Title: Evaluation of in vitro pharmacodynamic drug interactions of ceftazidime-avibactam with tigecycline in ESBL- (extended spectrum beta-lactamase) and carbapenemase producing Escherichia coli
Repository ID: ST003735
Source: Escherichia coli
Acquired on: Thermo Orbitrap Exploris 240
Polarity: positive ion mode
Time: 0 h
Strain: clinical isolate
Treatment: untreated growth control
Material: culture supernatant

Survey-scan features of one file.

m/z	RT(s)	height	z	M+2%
425.9153	455	6.8e5	-	-
379.0068	455	6.5e5	-	-
90.0548	456	2.3e6	-	-
247.1287	457	4.7e6	1	-
337.0560	457	3.0e6	-	-
570.3239	457	1.7e6	1	-
407.2651	458	6.8e6	1	3
281.1008	458	3.5e6	1	7
117.0742	458	3.5e6	-	-
299.1001	458	3.3e6	1	-
292.1168	458	2.5e6	-	-
400.2009	458	1.7e6	-	-
164.0916	458	1.5e6	-	-
239.1541	458	1.3e6	-	-
445.2209	458	1.3e6	1	-
473.2270	458	1.0e6	1	-
439.2426	458	6.4e5	-	-
120.0806	459	2.3e6	-	-
265.0349	459	1.3e6	-	-
254.1611	459	1.1e6	-	-
146.0810	459	6.6e5	-	-
242.1498	460	7.2e6	1	-
244.2131	460	7.6e5	-	-
338.1709	460	6.1e5	1	-
313.1635	461	8.4e5	-	-
433.2193	461	7.8e5	1	-
233.1495	462	6.1e6	1	-
275.2075	462	5.8e6	1	-
509.2116	462	2.0e6	1	-
404.1693	462	1.6e6	-	-
411.2366	462	1.3e6	-	-
592.2484	462	1.2e6	1	-
521.2481	462	6.1e5	1	-
72.0806	462	7.3e6	-	-
289.0617	462	4.1e6	1	-
328.1267	462	1.2e6	-	-
420.1529	463	2.7e6	1	5
454.3021	463	2.3e6	1	-
303.2024	463	2.1e6	1	-
500.3550	463	1.6e6	1	-
427.2549	463	1.1e6	1	-
571.2652	463	1.1e6	1	-
434.1918	463	7.6e5	-	-
190.0531	463	6.9e5	-	-
471.2558	463	6.8e5	1	-
447.2447	463	6.6e5	1	-
233.0954	463	6.3e5	-	-
382.1970	464	6.7e6	1	-
555.3857	464	1.7e6	-	-
589.3660	464	6.7e5	1	-
225.0981	465	6.0e6	1	-
173.1283	466	2.4e6	-	-
462.1980	466	1.8e6	1	-
277.0850	466	1.3e6	1	-
215.1268	466	1.1e6	-	-
143.0813	466	1.1e6	-	-
199.1076	467	1.6e6	-	-
300.2028	467	1.1e6	-	-
556.3895	467	6.2e5	-	-
150.0582	468	6.9e6	-	-
272.1967	468	2.1e6	-	-
400.2077	468	2.0e6	1	25
173.0919	468	1.1e6	-	-
259.1530	468	9.6e5	-	-
405.2130	469	4.5e6	1	-
570.3238	469	4.4e6	1	-
554.2925	469	1.5e6	1	-
452.1902	469	1.1e6	1	-
436.2165	469	6.6e5	-	-
721.3867	469	6.4e5	1	-
304.1865	469	6.0e5	-	-
359.2650	470	2.9e6	1	-
364.1977	470	1.7e6	1	-
246.1447	470	1.0e6	1	-
778.4080	470	7.3e5	-	-
72.0806	471	6.6e6	-	-
117.0738	471	3.8e6	-	-
341.1817	471	1.8e6	1	-
227.6548	471	7.8e5	2	-
233.0953	471	7.8e5	-	-
424.2076	471	6.6e5	-	-
230.1497	472	3.5e6	1	-
253.1017	472	1.2e6	-	-
222.0759	473	2.0e6	-	-
214.1266	473	1.5e6	1	-
302.1708	473	1.4e6	1	-
74.0599	473	6.7e5	-	-
428.2137	474	4.1e6	1	-
117.0738	474	3.7e6	1	-
398.1685	474	8.2e5	1	-
572.3289	474	7.2e5	1	-
213.1596	474	6.6e5	-	-
150.0581	474	6.3e6	-	-
483.2921	474	5.9e6	1	3
719.4173	474	9.4e5	1	-
620.3491	474	7.9e5	1	-
546.3128	475	2.4e6	1	-
462.1980	475	1.5e6	1	-
260.1602	475	9.6e5	1	-
143.1177	475	7.2e5	-	-
